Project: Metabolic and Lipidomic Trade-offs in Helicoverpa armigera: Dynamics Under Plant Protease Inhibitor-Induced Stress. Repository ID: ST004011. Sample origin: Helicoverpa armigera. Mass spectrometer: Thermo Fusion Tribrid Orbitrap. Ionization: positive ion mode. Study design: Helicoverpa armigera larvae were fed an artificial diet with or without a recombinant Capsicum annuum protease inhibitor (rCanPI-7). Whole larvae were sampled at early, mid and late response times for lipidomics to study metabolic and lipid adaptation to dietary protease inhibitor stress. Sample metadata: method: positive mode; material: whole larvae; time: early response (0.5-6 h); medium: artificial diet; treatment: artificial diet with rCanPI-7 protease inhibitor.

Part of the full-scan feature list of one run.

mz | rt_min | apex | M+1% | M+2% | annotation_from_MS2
901.725 | 14.41 | 1.5e7 | 64 | - |
923.782 | 14.41 | 8.3e6 | 62 | 22 |
944.828 | 14.41 | 4.1e6 | 70 | - | C59H110NO7+
599.503 | 14.41 | 2.9e6 | 33 | - |
896.704 | 14.41 | 2.2e6 | 59 | - |
906.812 | 14.41 | 2.2e6 | 57 | 22 |
780.708 | 14.44 | 2.3e6 | 56 | - | TG 45:1, C48H90O6 [M+NH4]+
806.724 | 14.47 | 7.7e6 | 62 | - | TG 47:2, C50H92O6 [M+NH4]+
700.627 | 14.50 | 1.8e8 | 44 | 10 |
858.755 | 14.50 | 1.1e8 | 62 | 20 | TG 51:4, C54H96O6 [M+NH4]+
884.771 | 14.50 | 2.9e7 | 60 | 19 |
832.739 | 14.50 | 2.8e7 | 61 | 15 | TG 49:3, C52H94O6 [M+NH4]+
683.601 | 14.50 | 1.6e7 | 46 | - |
863.710 | 14.50 | 2.2e6 | 59 | - | C54H96O6 [M+Na]+
703.626 | 14.50 | 2.1e6 | - | - |
727.638 | 14.50 | 2.1e6 | - | - |
706.586 | 14.50 | 1.8e6 | - | - |
910.786 | 14.50 | 1.3e6 | 80 | - |
794.724 | 14.53 | 1.2e7 | 50 | 15 |
921.831 | 14.53 | 5.1e6 | 37 | - |
851.709 | 14.53 | 2.1e6 | - | - | C53H96O6 [M+Na]+
768.708 | 14.53 | 1.2e6 | 69 | - |
846.755 | 14.56 | 1.2e8 | 58 | - | TG 50:3, C53H96O6 [M+NH4]+
820.739 | 14.56 | 5.0e7 | 59 | - |
898.786 | 14.61 | 8.4e8 | 63 | - | TG 54:5, C57H100O6 [M+NH4]+
872.771 | 14.61 | 8.1e8 | 62 | - |
925.798 | 14.61 | 5.0e6 | 66 | - |
218.195 | 14.61 | 1.2e6 | - | - |
881.759 | 14.61 | 1.2e6 | - | - | C57H100O6 [M+H]+
224.698 | 14.61 | 1.1e6 | - | - |
898.719 | 14.64 | 2.4e6 | 52 | - |
946.844 | 14.64 | 2.4e6 | 61 | - |
872.707 | 14.64 | 2.1e6 | 60 | - |
218.191 | 14.64 | 1.8e6 | 20 | - |
224.695 | 14.64 | 1.8e6 | 24 | - |
898.704 | 14.64 | 1.3e6 | 50 | - |
903.741 | 14.67 | 6.4e6 | 64 | - | C57H100O6 [M+Na]+
898.733 | 14.67 | 6.0e6 | 64 | 20 |
872.721 | 14.67 | 5.9e6 | 54 | - |
872.732 | 14.67 | 5.8e6 | 55 | - |
873.723 | 14.67 | 3.8e6 | - | - |
924.802 | 14.67 | 3.1e6 | - | - |
599.504 | 14.67 | 2.2e6 | 54 | - |
877.726 | 14.73 | 7.2e6 | 52 | - |
808.739 | 14.73 | 3.2e6 | 59 | - |
860.771 | 14.76 | 6.1e7 | 62 | 20 | TG 51:3, C54H98O6 [M+NH4]+
886.786 | 14.76 | 4.1e7 | 63 | 21 | TG 53:4, C56H100O6 [M+NH4]+
834.755 | 14.76 | 2.2e7 | 58 | 16 | TG 49:2, C52H96O6 [M+NH4]+
912.802 | 14.76 | 4.5e6 | 72 | - | TG 55:5, C58H102O6 [M+NH4]+
822.755 | 14.81 | 2.5e7 | 62 | - | TG 48:1, C51H96O6 [M+NH4]+
874.746 | 14.84 | 7.4e6 | - | - |
874.722 | 14.84 | 2.8e6 | - | - |
796.740 | 14.84 | 1.7e6 | 56 | 27 | TG 46:0, C49H94O6 [M+NH4]+
874.736 | 14.87 | 6.4e6 | 52 | - |
851.781 | 14.87 | 4.4e6 | 19 | - |
874.834 | 14.87 | 3.2e6 | - | - |
900.748 | 14.87 | 2.8e6 | - | - |
874.708 | 14.87 | 1.3e6 | - | - |
874.786 | 14.90 | 8.7e8 | 60 | - |
900.801 | 14.90 | 5.2e8 | 63 | - |
848.771 | 14.90 | 1.1e8 | 61 | - | TG 50:2, C53H98O6 [M+NH4]+
218.695 | 14.90 | 1.8e6 | 20 | - |
901.857 | 14.90 | 1.8e6 | - | - |
575.504 | 14.90 | 1.7e6 | 45 | - |
722.702 | 14.90 | 1.2e6 | 48 | - |
218.698 | 14.90 | 1.2e6 | - | - |
926.818 | 14.93 | 1.2e7 | 68 | 27 |
601.519 | 14.93 | 2.8e6 | 37 | - | C39H70O5 [M+H-H2O]+
879.800 | 14.93 | 1.3e6 | - | - |
874.866 | 14.93 | 1.2e6 | - | - |
905.757 | 14.98 | 5.0e6 | 66 | - |
875.724 | 14.98 | 1.6e6 | - | - |
900.735 | 14.98 | 1.5e6 | - | - |
888.802 | 15.01 | 4.2e7 | 66 | 20 |
862.787 | 15.01 | 3.5e7 | 61 | 19 |
914.818 | 15.01 | 1.1e7 | 71 | - | TG 55:4, C58H104O6 [M+NH4]+
836.771 | 15.01 | 9.8e6 | 56 | 19 | TG 49:1, C52H98O6 [M+NH4]+
879.741 | 15.01 | 7.3e6 | 59 | - | C55H100O6 [M+Na]+
810.756 | 15.01 | 1.5e6 | 31 | - |
577.519 | 15.09 | 2.1e6 | 44 | - | C37H70O5 [M+H-H2O]+
603.536 | 15.09 | 1.8e6 | 37 | - |
876.802 | 15.12 | 5.4e8 | 57 | - | TG 52:2, C55H102O6 [M+NH4]+
850.787 | 15.12 | 1.1e8 | 57 | 18 |
824.772 | 15.12 | 6.4e6 | 61 | 16 |
902.817 | 15.15 | 3.2e8 | 62 | - | TG 54:3, C57H104O6 [M+NH4]+
928.834 | 15.18 | 3.1e7 | 69 | - | TG 56:4, C59H106O6 [M+NH4]+
881.757 | 15.18 | 6.6e6 | - | - | C55H102O6 [M+Na]+
876.751 | 15.18 | 3.4e6 | 66 | - |
750.735 | 15.18 | 2.0e6 | 41 | - |
877.754 | 15.18 | 1.9e6 | - | - |
902.764 | 15.18 | 1.6e6 | 56 | - |
855.742 | 15.18 | 1.4e6 | 52 | - |
876.738 | 15.18 | 1.3e6 | 62 | - |
876.762 | 15.21 | 4.0e6 | 56 | - |
954.849 | 15.21 | 1.7e6 | - | - | TG 58:5, C61H108O6 [M+NH4]+
907.773 | 15.24 | 4.1e6 | - | - | C57H104O6 [M+Na]+
838.787 | 15.26 | 1.7e6 | 53 | 21 | TG 49:0, C52H100O6 [M+NH4]+
955.852 | 15.29 | 1.5e6 | - | - |
890.818 | 15.32 | 3.4e7 | 61 | - | TG 53:2, C56H104O6 [M+NH4]+
916.834 | 15.32 | 2.0e7 | 60 | - | TG 55:3, C58H106O6 [M+NH4]+
864.803 | 15.32 | 1.8e7 | 61 | 19 |
882.760 | 15.32 | 4.1e6 | - | - |
908.776 | 15.32 | 2.9e6 | - | - |
942.849 | 15.32 | 2.2e6 | 71 | - | TG 57:4, C60H108O6 [M+NH4]+
893.827 | 15.32 | 1.4e6 | - | - | C55H109N2O6+
878.816 | 15.41 | 1.8e8 | 53 | 17 | TG 52:1, C55H104O6 [M+NH4]+
904.833 | 15.41 | 1.8e8 | 60 | - | TG 54:2, C57H106O6 [M+NH4]+
853.801 | 15.41 | 4.5e6 | 26 | 9 | C52H105N2O6+
930.849 | 15.44 | 5.7e7 | 67 | - |
956.865 | 15.47 | 1.8e7 | 74 | - | TG 58:4, C61H110O6 [M+NH4]+
778.766 | 15.47 | 2.4e6 | 59 | 16 |
883.773 | 15.50 | 3.4e6 | 57 | 25 | C55H104O6 [M+Na]+
886.824 | 15.50 | 1.2e6 | - | - | C57H104O5 [M+NH4]+
918.849 | 15.55 | 1.5e7 | 65 | - | TG 55:2, C58H108O6 [M+NH4]+
892.834 | 15.55 | 9.9e6 | 59 | 18 | C56H106O6 [M+NH4]+
909.789 | 15.55 | 3.6e6 | 71 | - | C57H106O6 [M+Na]+
935.805 | 15.55 | 1.4e6 | 57 | - | C59H108NaO6+
944.865 | 15.58 | 4.9e6 | 65 | - | TG 57:3, C60H110O6 [M+NH4]+
970.881 | 15.61 | 5.5e6 | 65 | - | TG 59:4, C62H112O6 [M+NH4]+
870.697 | 15.61 | 1.6e6 | 65 | - | C50H96NO8P [M+H]+
906.848 | 15.67 | 5.2e7 | 57 | 18 | TG 54:1, C57H108O6 [M+NH4]+
911.805 | 15.67 | 2.7e6 | 61 | 22 |
1010.913 | 15.67 | 1.9e6 | 77 | - | TG 62:5, C65H116O6 [M+NH4]+
932.865 | 15.71 | 6.3e7 | 63 | - | TG 56:2, C59H110O6 [M+NH4]+
958.881 | 15.71 | 4.0e7 | 68 | - | TG 58:3, C61H112O6 [M+NH4]+
984.896 | 15.76 | 1.7e7 | 68 | - | TG 60:4, C63H114O6 [M+NH4]+
806.797 | 15.76 | 3.9e6 | 55 | 15 |
920.865 | 15.83 | 8.3e6 | 63 | 20 | TG 55:1, C58H110O6 [M+NH4]+
937.820 | 15.83 | 3.7e6 | 71 | - | C59H110O6 [M+Na]+
963.836 | 15.83 | 2.9e6 | 68 | - | C61H112O6 [M+Na]+
989.852 | 15.83 | 1.2e6 | 82 | - | C63H114O6 [M+Na]+
972.896 | 15.86 | 1.3e7 | 66 | - | TG 59:3, C62H114O6 [M+NH4]+
946.881 | 15.86 | 1.0e7 | 68 | - | TG 57:2, C60H112O6 [M+NH4]+
951.837 | 15.86 | 1.1e6 | 67 | - |
977.852 | 15.86 | 1.1e6 | 72 | - |
998.913 | 15.89 | 1.4e6 | 73 | - | TG 61:4, C64H116O6 [M+NH4]+
1012.928 | 15.92 | 3.4e6 | - | - | TG 62:4, C65H118O6 [M+NH4]+
934.881 | 15.98 | 3.2e7 | 61 | 20 |
939.836 | 15.98 | 2.8e6 | 60 | 21 |
960.897 | 16.01 | 3.6e7 | 67 | - | TG 58:2, C61H114O6 [M+NH4]+
986.912 | 16.01 | 2.3e7 | 70 | - | TG 60:3, C63H116O6 [M+NH4]+
965.852 | 16.01 | 3.9e6 | 68 | - |
1013.931 | 16.01 | 2.6e6 | - | - |
991.868 | 16.01 | 2.3e6 | 68 | - | C63H116O6 [M+Na]+
834.829 | 16.10 | 3.3e6 | 55 | 17 |
948.897 | 16.13 | 5.1e6 | 70 | 23 | TG 57:1, C60H114O6 [M+NH4]+
974.912 | 16.19 | 5.5e6 | 66 | - | TG 59:2, C62H116O6 [M+NH4]+
1000.928 | 16.19 | 1.7e6 | 74 | - | TG 61:3, C64H118O6 [M+NH4]+
962.912 | 16.29 | 1.8e7 | 66 | 22 | TG 58:1, C61H116O6 [M+NH4]+
988.927 | 16.29 | 9.9e6 | 70 | 24 |
967.867 | 16.29 | 2.7e6 | 70 | 23 | C61H116NaO6+
1014.944 | 16.32 | 2.9e6 | 77 | - |
993.883 | 16.32 | 1.5e6 | 73 | - |
862.859 | 16.45 | 2.2e6 | 63 | 20 |
976.927 | 16.48 | 2.2e6 | 68 | 24 | TG 59:1, C62H118O6 [M+NH4]+
1002.943 | 16.48 | 1.1e6 | 75 | - | TG 61:2, C64H120O6 [M+NH4]+
990.943 | 16.63 | 2.6e6 | 67 | 25 | TG 60:1, C63H120O6 [M+NH4]+
1016.959 | 16.66 | 1.9e6 | 74 | - | TG 62:2, C65H122O6 [M+NH4]+
